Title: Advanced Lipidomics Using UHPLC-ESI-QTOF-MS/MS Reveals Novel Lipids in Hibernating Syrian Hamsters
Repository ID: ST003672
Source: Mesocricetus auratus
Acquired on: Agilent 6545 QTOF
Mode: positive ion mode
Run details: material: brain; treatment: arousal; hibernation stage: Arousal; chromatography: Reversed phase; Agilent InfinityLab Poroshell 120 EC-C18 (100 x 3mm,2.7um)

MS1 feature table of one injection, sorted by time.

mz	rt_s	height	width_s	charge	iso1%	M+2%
759.769	570	9.2e2	10	-	-	-
1212.841	570	8.1e2	11	1	75	-
836.050	570	7.3e2	6	-	-	-
822.561	571	4.4e3	17	1	58	-
1528.131	571	2.1e3	9	1	111	58
886.547	571	1.0e3	23	-	-	-
928.525	572	2.6e3	20	1	59	-
803.563	572	2.2e3	15	2	77	-
946.571	572	1.9e3	20	1	59	-
917.542	572	7.3e2	16	2	89	-
860.616	573	6.3e3	12	1	57	17
876.542	573	3.8e3	16	-	-	-
970.515	573	2.3e3	21	1	54	-
889.566	573	2.1e3	21	-	-	-
835.528	573	1.4e3	36	-	-	-
878.044	573	1.1e3	16	-	-	-
904.550	573	9.1e2	21	-	-	-
906.534	573	8.4e2	32	1	81	-
840.526	574	4.6e3	21	-	-	-
752.559	574	3.0e3	10	1	55	-
779.604	574	1.2e3	25	1	46	-
883.520	574	8.6e2	26	-	-	-
882.521	574	8.0e2	34	-	-	-
918.669	575	1.6e3	14	1	55	-
1190.336	575	9.2e2	5	-	-	-
680.480	576	5.3e3	13	1	50	16
746.568	576	1.8e3	14	1	59	-
759.524	576	1.8e3	19	-	-	-
826.605	576	1.4e3	16	1	52	-
1189.835	576	1.3e3	18	-	-	-
775.546	576	1.1e3	16	-	-	-
789.561	576	9.2e2	8	-	-	-
701.409	576	8.9e2	8	-	-	-
802.566	576	8.5e2	24	-	-	-
685.435	577	4.6e3	11	1	48	20
737.539	577	3.5e3	12	1	60	-
765.580	577	3.2e3	10	-	-	-
708.511	577	1.5e3	11	1	48	-
749.533	577	1.0e3	16	-	-	-
1546.169	578	3.5e3	20	1	90	46
1574.111	578	3.2e3	10	1	110	51
810.044	578	1.6e3	9	-	-	-
178.132	578	9.0e2	12	-	-	-
178.122	578	7.7e2	6	-	-	-
1596.093	579	3.2e3	9	1	94	52
804.622	579	2.9e3	12	1	52	-
796.076	579	1.4e3	13	-	-	-
1216.312	579	7.4e2	6	2	108	-
1582.102	579	7.3e2	7	1	85	-
570.545	580	1.9e3	14	1	38	-
823.648	580	1.8e3	17	-	-	-
878.507	580	1.7e3	16	1	56	31
1024.465	580	1.5e3	14	-	-	-
766.575	580	1.2e3	20	-	-	-
945.518	580	7.6e2	18	-	-	-
1243.283	580	7.6e2	5	2	100	-
877.513	580	7.5e2	11	-	-	-
1584.097	581	5.0e3	8	1	97	53
830.510	581	3.3e3	9	1	44	29
1606.080	581	2.5e3	8	1	90	65
1650.043	581	1.9e3	9	1	121	55
1628.062	581	1.7e3	8	1	106	-
744.589	581	1.6e3	17	-	-	-
934.508	581	1.2e3	15	1	54	-
651.534	581	7.4e2	8	-	-	-
804.666	582	4.8e3	8	1	53	-
800.660	582	4.6e3	12	1	50	20
746.613	582	4.4e3	11	1	75	-
1578.144	582	2.3e3	11	1	102	59
924.581	582	1.5e3	13	1	46	-
921.497	582	1.1e3	13	1	54	-
1622.107	582	1.1e3	9	1	123	70
852.493	582	9.3e2	13	-	-	-
894.476	582	7.1e2	8	-	-	-
918.522	583	3.6e3	12	1	59	21
784.649	583	9.5e2	15	-	-	-
1572.190	583	8.9e2	10	1	83	-
1025.469	583	8.5e2	16	-	-	-
876.510	584	1.5e3	9	-	-	-
1510.083	584	1.5e3	12	1	100	53
424.339	584	1.0e3	18	-	-	-
771.607	584	8.8e2	17	-	-	-
824.556	585	5.5e3	31	1	47	21
950.596	585	4.2e3	11	1	55	25
733.595	585	1.9e3	10	-	-	-
893.560	585	1.9e3	14	1	55	-
944.516	585	1.2e3	16	-	-	-
1032.598	585	1.1e3	11	1	50	-
540.533	585	9.6e2	12	-	-	-
178.125	585	9.1e2	10	-	-	-
916.580	586	1.8e3	14	-	-	-
711.537	586	1.1e3	10	1	54	-
598.588	587	2.9e3	10	1	31	-
791.641	587	7.6e2	16	-	-	-
848.557	589	2.5e3	10	1	50	-
804.490	589	9.2e2	15	1	58	-
830.639	589	7.6e2	18	1	68	-
812.669	590	5.3e3	11	1	47	-
917.570	590	1.5e3	14	1	48	-
950.449	590	8.3e2	13	-	-	-
938.508	590	7.5e2	24	-	-	-
844.505	591	1.6e3	12	1	47	-
250.144	591	7.2e2	29	-	-	-
818.572	592	3.9e3	10	1	44	-
914.585	592	2.2e3	11	1	69	-
754.617	592	1.5e3	13	-	-	-
940.579	592	1.1e3	12	1	65	-
745.618	592	1.1e3	8	-	-	-
568.335	592	9.2e2	10	-	-	-
920.684	593	8.9e2	12	-	-	-
750.543	596	5.3e3	10	1	49	-
741.600	596	1.3e3	39	-	-	-
772.525	596	1.3e3	12	-	-	-
816.665	596	1.3e3	22	1	57	-
857.509	596	8.4e2	34	-	-	-
780.596	597	4.3e3	11	1	54	-
740.603	597	1.6e3	12	-	-	-
748.526	597	1.1e3	12	1	69	-
178.130	597	7.9e2	27	-	-	-
726.542	598	4.8e3	12	1	45	17
759.617	598	1.1e3	17	-	-	-
595.588	599	3.8e3	21	1	43	-
854.636	599	7.3e2	16	1	67	-
550.628	600	4.0e3	18	1	38	-
190.942	600	1.3e3	20	-	-	-
236.128	600	1.1e3	99	-	-	-
838.621	601	2.2e3	18	1	26	-
603.532	601	8.5e2	15	-	-	-
164.926	601	7.4e2	13	-	-	-
538.538	601	7.3e2	18	-	-	-
836.540	602	9.1e2	42	1	52	-
188.969	602	7.5e2	16	-	-	-
170.998	602	7.2e2	12	-	-	-
553.369	603	1.2e3	22	-	-	-
828.505	603	1.1e3	20	1	54	-
251.186	603	7.3e2	23	-	-	-
976.465	604	1.8e3	10	1	54	-
537.535	604	1.5e3	26	-	-	-
1488.098	604	8.8e2	10	1	83	-
762.643	604	8.6e2	9	-	-	-
873.495	604	8.0e2	12	-	-	-
150.113	605	1.7e3	112	-	-	-
830.506	605	1.6e3	13	1	49	-
517.417	605	1.2e3	25	-	-	-
928.675	605	8.6e2	20	-	-	-
886.509	605	8.3e2	11	-	-	-
870.520	606	2.5e3	13	1	62	-
856.653	606	1.3e3	13	1	55	-
952.675	606	9.5e2	7	-	-	-
806.638	607	4.8e3	17	1	53	19
737.553	607	2.9e3	13	-	-	-
880.651	607	1.5e3	9	1	64	29
838.688	607	1.5e3	15	-	-	-
599.460	607	1.4e3	32	-	-	-
715.546	607	9.5e2	14	1	64	-
894.669	608	6.5e3	10	1	52	17
760.525	608	1.1e3	12	-	-	-
516.417	609	4.1e3	26	-	-	-
738.546	609	3.3e3	14	1	49	-
1512.098	609	2.5e3	8	1	97	50
852.509	609	1.7e3	14	-	-	-
858.598	609	1.7e3	14	1	54	-
897.496	609	1.4e3	15	-	-	-
782.508	609	1.3e3	13	1	50	-
1534.079	609	1.2e3	8	1	93	-
1578.044	609	1.0e3	7	1	118	-
515.348	609	8.6e2	26	-	-	-
911.513	609	8.0e2	15	-	-	-
773.625	610	5.7e3	10	-	-	-
457.321	610	5.5e3	15	1	28	-
777.647	610	4.1e3	10	1	48	-
574.514	610	2.2e3	8	1	37	-
714.543	610	1.6e3	17	-	-	-
772.626	610	1.2e3	26	-	-	-
1556.062	610	9.8e2	10	1	100	-
175.119	610	9.1e2	53	-	-	-
825.558	610	8.1e2	5	-	-	-
976.522	610	7.9e2	17	-	-	-
839.690	610	7.5e2	18	-	-	-
1536.097	611	4.8e3	8	1	93	52
794.612	611	3.6e3	11	1	54	-
806.508	611	3.1e3	9	1	45	-
784.665	611	2.8e3	13	-	-	-
552.535	611	2.3e3	11	1	34	-
854.506	611	2.2e3	16	1	54	-
1558.080	611	2.2e3	9	1	96	44
1000.464	611	2.1e3	17	1	67	-
830.682	611	2.0e3	9	1	56	-
1602.044	611	1.9e3	8	1	104	52
534.524	611	1.4e3	9	1	46	-
920.515	611	1.3e3	19	1	56	-
799.629	611	1.2e3	9	1	49	-
992.518	611	1.0e3	16	-	-	-
471.322	611	8.3e2	20	-	-	-
894.520	612	4.6e3	15	1	47	-
792.621	612	4.1e3	12	-	-	-
437.352	612	3.1e3	14	-	-	-
415.274	612	2.3e3	15	1	29	-
910.509	612	1.3e3	15	-	-	-
627.533	612	1.2e3	13	-	-	-
864.623	612	9.0e2	11	1	51	-
1268.825	612	7.4e2	6	-	-	-
498.487	613	1.9e3	11	-	-	-
1006.740	613	1.5e3	10	1	68	-
777.562	613	1.5e3	14	-	-	-
383.268	613	1.1e3	11	-	-	-
835.607	613	9.9e2	19	-	-	-
908.586	613	9.0e2	11	-	-	-
766.654	613	8.7e2	11	1	77	-
871.671	614	2.1e3	12	-	-	-
785.668	614	1.5e3	13	-	-	-
759.636	614	1.2e3	26	-	-	-
872.629	614	9.1e2	13	1	66	-
870.477	614	8.7e2	16	-	-	-
853.513	614	8.2e2	15	-	-	-
445.306	614	7.6e2	12	-	-	-
890.638	615	6.2e3	13	1	54	26
934.601	615	5.8e3	13	1	58	18
767.603	615	1.7e3	12	-	-	-
774.542	615	1.6e3	21	1	58	-
648.627	615	8.8e2	11	-	-	-
130.086	615	8.3e2	18	-	-	-
776.560	616	2.8e3	13	-	-	-
1016.605	616	1.4e3	15	1	56	-
814.623	616	1.4e3	20	-	-	-
143.125	616	7.5e2	93	-	-	-
962.695	617	8.3e2	7	-	-	-
842.636	617	7.4e2	9	1	66	-
1122.548	617	7.3e2	9	-	-	-
752.559	618	6.6e3	18	-	-	-
813.619	619	4.6e3	21	-	-	-
884.683	619	9.1e2	9	1	78	-
624.603	620	1.6e3	17	1	52	-
254.139	622	9.7e2	25	-	-	-
110.084	623	7.2e2	11	-	-	-
740.554	625	9.7e2	29	1	62	-
225.131	626	5.8e3	107	-	-	-
764.565	626	7.1e2	10	-	-	-
213.009	627	1.3e3	59	-	-	-
178.127	627	1.0e3	15	-	-	-
176.139	627	8.1e2	98	-	-	-
806.616	628	1.6e3	8	-	-	-
784.630	629	9.3e2	12	1	60	-
268.998	629	8.3e2	56	-	-	-
766.616	630	7.4e2	16	-	-	-
818.603	631	1.3e3	12	1	45	-
287.208	632	1.0e3	97	-	-	-
313.274	633	1.6e3	12	-	-	-
152.107	633	8.6e2	98	-	-	-
194.118	634	5.2e3	111	-	-	-
285.229	634	3.8e3	110	-	-	-
789.618	634	2.3e3	12	1	50	14
551.503	634	1.4e3	12	1	49	-
755.559	634	1.1e3	10	-	-	-
135.044	634	7.1e2	50	-	-	-
802.676	635	5.3e3	12	1	49	17
164.925	635	1.0e3	44	-	-	-
824.657	636	2.0e3	11	1	54	22
926.597	636	1.5e3	10	1	43	-
399.317	636	1.1e3	116	-	-	-
810.645	636	7.1e2	7	1	70	-
742.618	637	1.5e3	14	1	52	-
226.134	637	1.0e3	85	-	-	-
148.954	637	8.4e2	31	-	-	-
800.671	637	8.0e2	13	1	53	-
828.692	638	5.1e3	11	1	50	-
128.954	638	4.9e3	50	-	-	-
850.673	638	1.9e3	11	-	-	-
188.968	638	1.2e3	35	-	-	-
848.617	638	8.6e2	18	1	55	-
764.599	639	1.9e3	13	1	51	-
952.612	639	1.4e3	11	1	49	-
230.957	639	8.8e2	47	-	-	-
726.543	639	8.1e2	15	1	58	-
105.029	641	1.1e3	78	-	-	-
851.677	641	1.1e3	11	1	39	-
830.698	641	8.2e2	13	-	-	-
169.133	641	7.3e2	64	-	-	-
164.128	642	1.4e3	115	-	-	-
636.604	643	2.6e3	15	1	50	16
178.124	643	1.0e3	31	-	-	-
766.570	644	9.1e2	12	1	56	-
578.549	644	9.0e2	12	-	-	-
228.179	645	8.8e2	104	-	-	-
279.093	645	7.8e2	86	-	-	-
821.621	645	7.2e2	18	-	-	-
796.582	646	3.3e3	18	1	54	-
190.942	646	2.3e3	44	-	-	-
198.993	646	1.0e3	77	-	-	-
498.488	647	1.2e3	12	-	-	-
796.523	648	3.6e3	12	1	44	-
742.572	648	1.9e3	13	1	41	-
878.525	648	1.0e3	13	-	-	-
148.097	649	4.6e3	102	-	-	-
106.966	649	1.6e3	59	-	-	-
633.581	649	8.6e2	15	1	45	-
984.470	649	7.7e2	13	1	57	-
676.527	650	2.7e3	12	1	38	-
833.656	650	1.9e3	22	1	29	-
339.289	650	9.9e2	17	-	-	-
400.292	652	7.2e2	62	-	-	-
577.519	653	9.7e2	17	-	-	-
120.091	654	1.7e3	97	-	-	-
112.095	654	1.2e3	61	-	-	-
165.055	654	1.0e3	100	-	-	-
102.092	654	8.4e2	90	-	-	-
832.652	655	3.6e3	23	-	-	-
781.575	656	2.0e3	23	-	-	-
778.641	656	1.7e3	15	1	43	-
903.528	656	1.7e3	13	-	-	-
797.662	656	8.6e2	14	-	-	-
860.520	656	7.7e2	11	-	-	-
1008.470	657	1.9e3	11	1	62	-
862.512	657	1.8e3	12	1	47	-
905.501	657	8.3e2	14	-	-	-
814.677	658	1.7e3	10	-	-	-
595.530	658	1.1e3	18	1	43	-
918.512	658	7.4e2	15	-	-	-
129.109	658	7.3e2	77	-	-	-
902.525	659	2.8e3	12	-	-	-
796.665	659	1.3e3	12	-	-	-
928.520	659	9.5e2	11	1	55	-
795.539	659	8.4e2	16	-	-	-
895.672	660	1.4e3	13	-	-	-
162.113	660	8.8e2	94	-	-	-
286.232	661	7.8e2	91	-	-	-
870.669	662	3.4e3	19	1	65	18
316.234	662	8.5e2	98	-	-	-
894.668	663	2.2e3	16	-	-	-
608.608	663	1.5e3	20	1	43	-
807.579	663	9.5e2	24	-	-	-
563.465	663	8.6e2	13	-	-	-
858.597	663	8.1e2	15	-	-	-
1010.484	664	8.5e2	14	-	-	-
157.140	664	7.6e2	58	-	-	-
100.113	664	7.4e2	27	-	-	-
822.537	665	5.6e3	13	1	48	19
679.470	665	1.7e3	12	-	-	-
866.636	665	7.2e2	9	-	-	-
800.618	666	4.3e3	17	1	57	20
828.659	666	4.1e3	16	1	54	-
786.681	666	3.1e3	10	1	51	16
904.539	666	1.4e3	13	1	55	-
792.581	666	1.4e3	13	1	58	-
858.669	666	1.1e3	14	1	52	-
910.602	666	7.5e2	7	-	-	-
834.679	667	5.9e3	9	1	60	19
936.617	667	3.7e3	9	1	52	23
808.664	667	1.4e3	8	1	49	-
934.454	667	1.3e3	9	-	-	-
660.546	667	9.8e2	14	-	-	-
732.552	668	3.0e3	13	1	58	-
892.654	668	3.0e3	9	1	57	-
828.511	668	2.3e3	11	1	44	-
850.591	668	1.3e3	15	1	53	-
1018.620	668	9.4e2	7	-	-	-
824.617	669	1.7e3	10	1	54	-
234.185	669	9.6e2	81	-	-	-
862.631	669	9.4e2	15	-	-	-
882.669	669	9.3e2	11	-	-	-
419.275	669	9.3e2	38	-	-	-
521.454	669	7.5e2	6	-	-	-
805.579	670	5.3e3	12	1	54	-
788.497	670	9.9e2	19	-	-	-
336.311	670	7.7e2	53	-	-	-
178.133	670	7.3e2	11	-	-	-
456.285	671	1.1e3	59	-	-	-
371.162	671	8.0e2	62	-	-	-
608.385	671	7.7e2	107	-	-	-
842.653	672	2.9e3	13	1	39	-
461.286	672	1.8e3	45	-	-	-
403.233	672	1.4e3	89	-	-	-
892.608	672	1.4e3	8	1	70	-
611.580	672	1.2e3	8	-	-	-
898.598	672	1.1e3	6	-	-	-
398.232	672	8.0e2	41	-	-	-
914.587	672	7.1e2	5	-	-	-
876.614	673	5.8e3	8	1	53	19
912.680	673	3.3e3	9	1	54	-
852.571	673	1.3e3	6	1	74	-
554.533	673	1.0e3	21	-	-	-
843.595	673	8.2e2	10	-	-	-
922.540	673	8.0e2	5	-	-	-
383.271	673	7.7e2	13	-	-	-
665.593	673	7.4e2	9	-	-	-
838.535	674	3.0e3	8	1	56	-
592.566	674	2.8e3	7	1	46	-
828.623	674	2.0e3	7	1	61	-
758.569	674	1.7e3	11	1	58	-
879.590	674	1.3e3	8	1	54	-
793.557	674	9.8e2	7	-	-	-
457.410	674	7.9e2	31	-	-	-
202.217	674	7.3e2	66	-	-	-
429.289	675	6.2e3	19	1	26	-
841.650	675	4.9e3	13	-	-	-
769.627	675	3.7e3	17	-	-	-
437.352	675	3.5e3	16	-	-	-
610.577	675	2.4e3	9	-	-	-
852.702	675	1.9e3	8	1	53	-
1566.230	675	1.8e3	7	1	87	53
